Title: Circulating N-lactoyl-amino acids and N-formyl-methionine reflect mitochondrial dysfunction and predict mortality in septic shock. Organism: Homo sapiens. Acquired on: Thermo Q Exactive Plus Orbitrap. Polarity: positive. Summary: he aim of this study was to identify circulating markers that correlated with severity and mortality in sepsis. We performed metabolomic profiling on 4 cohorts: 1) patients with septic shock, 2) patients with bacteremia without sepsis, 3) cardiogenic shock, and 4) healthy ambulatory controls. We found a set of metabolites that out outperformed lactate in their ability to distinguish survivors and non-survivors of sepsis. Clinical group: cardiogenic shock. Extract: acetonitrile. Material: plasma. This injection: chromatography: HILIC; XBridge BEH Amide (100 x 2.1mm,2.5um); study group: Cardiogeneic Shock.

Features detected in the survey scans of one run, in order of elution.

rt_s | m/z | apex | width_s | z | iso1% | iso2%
219 | 196.067 | 4.5e4 | 19 | - | - | -
219 | 310.550 | 4.2e4 | 15 | - | - | -
219 | 553.558 | 4.1e4 | 12 | - | - | -
220 | 129.066 | 1.1e6 | 5 | 1 | 7 | 8
220 | 247.108 | 1.0e6 | 5 | 1 | 11 | -
220 | 499.057 | 1.0e6 | 7 | - | - | -
220 | 391.053 | 9.9e5 | 14 | - | - | -
220 | 393.050 | 9.4e5 | 15 | - | - | -
220 | 147.076 | 8.5e5 | 5 | - | - | -
220 | 158.154 | 8.4e5 | 6 | 1 | 7 | -
220 | 285.047 | 7.8e5 | 17 | - | - | -
220 | 501.054 | 7.8e5 | 11 | - | - | -
220 | 497.060 | 7.8e5 | 11 | - | - | -
220 | 243.134 | 6.7e5 | 9 | 1 | 11 | -
220 | 442.060 | 6.5e5 | 14 | - | - | -
220 | 136.076 | 6.5e5 | 5 | - | - | -
220 | 118.123 | 5.4e5 | 38 | 1 | 8 | -
220 | 707.076 | 5.3e5 | 21 | 1 | 9 | -
220 | 450.048 | 5.3e5 | 15 | - | - | -
220 | 395.047 | 4.9e5 | 15 | - | - | -
220 | 554.057 | 4.8e5 | 15 | 1 | 51 | 38
220 | 389.056 | 4.7e5 | 15 | - | - | -
220 | 283.050 | 4.6e5 | 19 | - | - | -
220 | 552.060 | 4.5e5 | 12 | - | - | -
220 | 503.051 | 4.3e5 | 7 | - | - | -
220 | 266.116 | 4.2e5 | 5 | - | - | -
220 | 721.055 | 3.7e5 | 15 | - | - | -
220 | 553.059 | 3.5e5 | 12 | - | - | -
220 | 79.228 | 3.0e5 | 14 | - | - | -
220 | 181.038 | 2.9e5 | 19 | - | - | -
220 | 495.062 | 2.8e5 | 11 | - | - | -
220 | 83.060 | 2.7e5 | 17 | - | - | -
220 | 171.076 | 2.6e5 | 5 | - | - | -
220 | 346.097 | 2.6e5 | 5 | - | - | -
220 | 550.063 | 2.6e5 | 14 | - | - | -
220 | 551.062 | 2.6e5 | 14 | - | - | -
220 | 170.045 | 2.4e5 | 6 | - | - | -
220 | 304.129 | 2.3e5 | 4 | - | - | -
220 | 79.006 | 2.3e5 | 14 | - | - | -
220 | 79.450 | 2.3e5 | 14 | - | - | -
220 | 605.062 | 2.0e5 | 14 | 1 | 33 | 96
220 | 124.039 | 2.0e5 | 17 | - | - | -
220 | 660.064 | 1.9e5 | 12 | - | - | -
220 | 658.066 | 1.8e5 | 12 | - | - | -
220 | 101.071 | 1.7e5 | 15 | - | - | -
220 | 292.158 | 1.6e5 | 9 | - | - | -
220 | 98.060 | 1.5e5 | 15 | - | - | -
220 | 102.055 | 1.5e5 | 17 | - | - | -
220 | 289.041 | 1.4e5 | 20 | - | - | -
220 | 505.048 | 1.4e5 | 11 | - | - | -
220 | 141.066 | 1.4e5 | 10 | - | - | -
220 | 662.061 | 1.3e5 | 11 | - | - | -
220 | 872.076 | 1.3e5 | 12 | 1 | 77 | 97
220 | 141.999 | 1.2e5 | 10 | - | - | -
220 | 656.069 | 1.2e5 | 7 | - | - | -
220 | 219.113 | 1.2e5 | 5 | - | - | -
220 | 79.672 | 1.2e5 | 14 | - | - | -
220 | 337.051 | 1.1e5 | 12 | - | - | -
220 | 875.072 | 1.1e5 | 15 | - | - | -
220 | 279.134 | 1.1e5 | 5 | - | - | -
220 | 95.013 | 1.0e5 | 6 | - | - | -
220 | 100.039 | 1.0e5 | 12 | - | - | -
220 | 445.054 | 1.0e5 | 15 | - | - | -
220 | 412.306 | 1.0e5 | 5 | - | - | -
220 | 78.784 | 1.0e5 | 14 | - | - | -
220 | 90.055 | 8.9e4 | 15 | - | - | -
220 | 664.058 | 8.7e4 | 5 | - | - | -
220 | 132.066 | 7.6e4 | 17 | - | - | -
220 | 723.052 | 7.6e4 | 15 | - | - | -
220 | 301.139 | 7.4e4 | 9 | - | - | -
220 | 365.550 | 7.3e4 | 11 | - | - | -
220 | 311.548 | 7.2e4 | 12 | - | - | -
220 | 871.077 | 6.8e4 | 16 | - | - | -
220 | 417.555 | 6.5e4 | 10 | - | - | -
220 | 131.082 | 6.1e4 | 20 | - | - | -
220 | 271.227 | 6.0e4 | 19 | - | - | -
220 | 154.061 | 5.8e4 | 18 | - | - | -
220 | 714.566 | 5.7e4 | 10 | - | - | -
220 | 93.065 | 5.4e4 | 22 | - | - | -
220 | 123.989 | 5.3e4 | 7 | - | - | -
220 | 313.545 | 4.9e4 | 11 | - | - | -
220 | 253.217 | 4.9e4 | 10 | - | - | -
220 | 877.070 | 4.8e4 | 10 | - | - | -
220 | 154.050 | 4.4e4 | 9 | - | - | -
220 | 140.046 | 4.2e4 | 7 | - | - | -
222 | 127.050 | 6.5e5 | 9 | 1 | 7 | -
222 | 144.066 | 6.2e5 | 13 | 1 | 11 | -
222 | 114.055 | 3.3e5 | 15 | - | - | -
222 | 454.207 | 3.0e5 | 6 | 1 | 28 | -
222 | 319.165 | 2.9e5 | 8 | 1 | 15 | -
222 | 302.123 | 2.7e5 | 7 | - | - | -
222 | 159.077 | 2.5e5 | 9 | - | - | -
222 | 76.039 | 2.5e5 | 11 | - | - | -
222 | 224.092 | 2.3e5 | 5 | - | - | -
222 | 316.103 | 2.0e5 | 5 | - | - | -
222 | 190.098 | 1.9e5 | 5 | - | - | -
222 | 447.051 | 1.6e5 | 14 | - | - | -
222 | 609.056 | 1.3e5 | 14 | - | - | -
222 | 128.046 | 1.2e5 | 11 | - | - | -
222 | 208.043 | 1.1e5 | 5 | - | - | -
222 | 167.107 | 1.0e5 | 7 | - | - | -
222 | 138.055 | 9.9e4 | 18 | - | - | -
222 | 126.022 | 9.8e4 | 5 | - | - | -
222 | 113.107 | 9.7e4 | 8 | - | - | -
222 | 319.129 | 9.6e4 | 5 | - | - | -
222 | 182.081 | 9.5e4 | 17 | - | - | -
222 | 234.041 | 9.4e4 | 20 | - | - | -
222 | 376.124 | 9.0e4 | 8 | - | - | -
222 | 205.065 | 8.8e4 | 5 | - | - | -
222 | 185.117 | 8.3e4 | 9 | - | - | -
222 | 108.081 | 7.5e4 | 8 | - | - | -
222 | 153.066 | 7.3e4 | 56 | - | - | -
222 | 312.547 | 7.2e4 | 12 | - | - | -
222 | 123.044 | 7.1e4 | 10 | - | - | -
222 | 173.071 | 6.6e4 | 13 | - | - | -
222 | 173.081 | 6.3e4 | 11 | - | - | -
222 | 126.091 | 6.1e4 | 26 | - | - | -
222 | 378.176 | 6.0e4 | 9 | - | - | -
222 | 207.113 | 5.3e4 | 10 | - | - | -
222 | 145.061 | 5.0e4 | 10 | - | - | -
222 | 576.567 | 4.9e4 | 10 | - | - | -
222 | 97.065 | 4.6e4 | 15 | - | - | -
222 | 140.071 | 4.4e4 | 11 | - | - | -
222 | 596.250 | 4.2e4 | 5 | - | - | -
222 | 235.108 | 4.0e4 | 8 | - | - | -
223 | 100.051 | 5.1e5 | 8 | - | - | -
223 | 188.128 | 4.0e5 | 5 | - | - | -
223 | 183.065 | 3.0e5 | 6 | - | - | -
223 | 142.123 | 1.8e5 | 8 | - | - | -
223 | 203.049 | 1.8e5 | 4 | - | - | -
223 | 204.087 | 1.6e5 | 10 | - | - | -
223 | 170.970 | 1.5e5 | 9 | - | - | -
223 | 146.081 | 1.4e5 | 7 | - | - | -
223 | 172.097 | 1.4e5 | 15 | - | - | -
223 | 160.097 | 1.3e5 | 6 | - | - | -
223 | 181.072 | 1.2e5 | 12 | - | - | -
223 | 236.095 | 1.1e5 | 6 | - | - | -
223 | 124.112 | 1.1e5 | 5 | - | - | -
223 | 186.076 | 1.0e5 | 9 | - | - | -
223 | 171.121 | 1.0e5 | 5 | - | - | -
223 | 168.066 | 9.3e4 | 11 | - | - | -
223 | 153.091 | 8.9e4 | 20 | - | - | -
223 | 217.107 | 8.2e4 | 12 | - | - | -
223 | 190.107 | 8.1e4 | 20 | - | - | -
223 | 152.107 | 7.8e4 | 5 | - | - | -
223 | 126.055 | 7.3e4 | 13 | - | - | -
223 | 118.050 | 6.6e4 | 11 | - | - | -
223 | 447.092 | 6.0e4 | 6 | - | - | -
223 | 222.097 | 5.7e4 | 6 | - | - | -
223 | 139.076 | 5.6e4 | 8 | - | - | -
223 | 156.102 | 4.4e4 | 20 | - | - | -
224 | 169.061 | 1.2e6 | 10 | 1 | 7 | 23
224 | 304.212 | 1.1e6 | 8 | 1 | 16 | -
224 | 113.060 | 7.7e5 | 5 | - | - | -
224 | 271.119 | 4.5e5 | 5 | - | - | -
224 | 182.048 | 3.4e5 | 5 | - | - | -
224 | 255.098 | 2.1e5 | 5 | - | - | -
224 | 160.061 | 9.8e4 | 8 | - | - | -
224 | 123.055 | 7.3e4 | 26 | - | - | -
224 | 178.090 | 6.9e4 | 7 | - | - | -
224 | 135.081 | 6.8e4 | 54 | - | - | -
224 | 602.983 | 5.8e4 | 13 | - | - | -
224 | 204.123 | 5.2e4 | 7 | - | - | -
224 | 195.069 | 5.1e4 | 16 | - | - | -
224 | 215.103 | 4.4e4 | 13 | - | - | -
225 | 240.102 | 3.1e5 | 10 | 1 | 18 | -
225 | 258.170 | 3.0e5 | 7 | - | - | -
225 | 198.087 | 2.8e5 | 5 | - | - | -
225 | 183.069 | 1.7e5 | 7 | - | - | -
225 | 184.986 | 1.3e5 | 7 | - | - | -
225 | 215.056 | 1.1e5 | 6 | - | - | -
225 | 344.140 | 8.2e4 | 5 | - | - | -
225 | 282.170 | 7.5e4 | 6 | - | - | -
225 | 219.138 | 7.3e4 | 7 | - | - | -
225 | 190.144 | 6.4e4 | 13 | - | - | -
225 | 594.378 | 5.6e4 | 17 | - | - | -
225 | 246.124 | 5.3e4 | 6 | - | - | -
225 | 286.076 | 4.0e4 | 12 | - | - | -
226 | 412.285 | 9.9e5 | 6 | 1 | 31 | -
226 | 271.093 | 4.6e5 | 7 | 1 | 13 | -
226 | 527.049 | 3.4e5 | 5 | - | - | -
226 | 175.071 | 2.8e5 | 7 | 1 | 14 | -
226 | 150.113 | 2.5e5 | 5 | - | - | -
226 | 361.166 | 2.0e5 | 7 | - | - | -
226 | 323.171 | 1.6e5 | 16 | - | - | -
226 | 611.788 | 7.5e4 | 9 | - | - | -
226 | 602.782 | 7.0e4 | 10 | - | - | -
226 | 128.107 | 6.6e4 | 50 | - | - | -
226 | 585.372 | 6.5e4 | 13 | - | - | -
226 | 101.107 | 6.4e4 | 10 | - | - | -
226 | 278.033 | 6.3e4 | 5 | - | - | -
226 | 603.184 | 6.3e4 | 10 | - | - | -
226 | 81.070 | 5.8e4 | 18 | - | - | -
226 | 620.594 | 5.7e4 | 19 | - | - | -
226 | 250.144 | 5.1e4 | 6 | - | - | -
226 | 567.962 | 4.8e4 | 11 | - | - | -
226 | 102.066 | 4.1e4 | 9 | - | - | -
228 | 153.127 | 8.1e5 | 5 | - | - | -
228 | 347.170 | 7.6e5 | 5 | 1 | 18 | -
228 | 135.117 | 7.0e5 | 5 | - | - | -
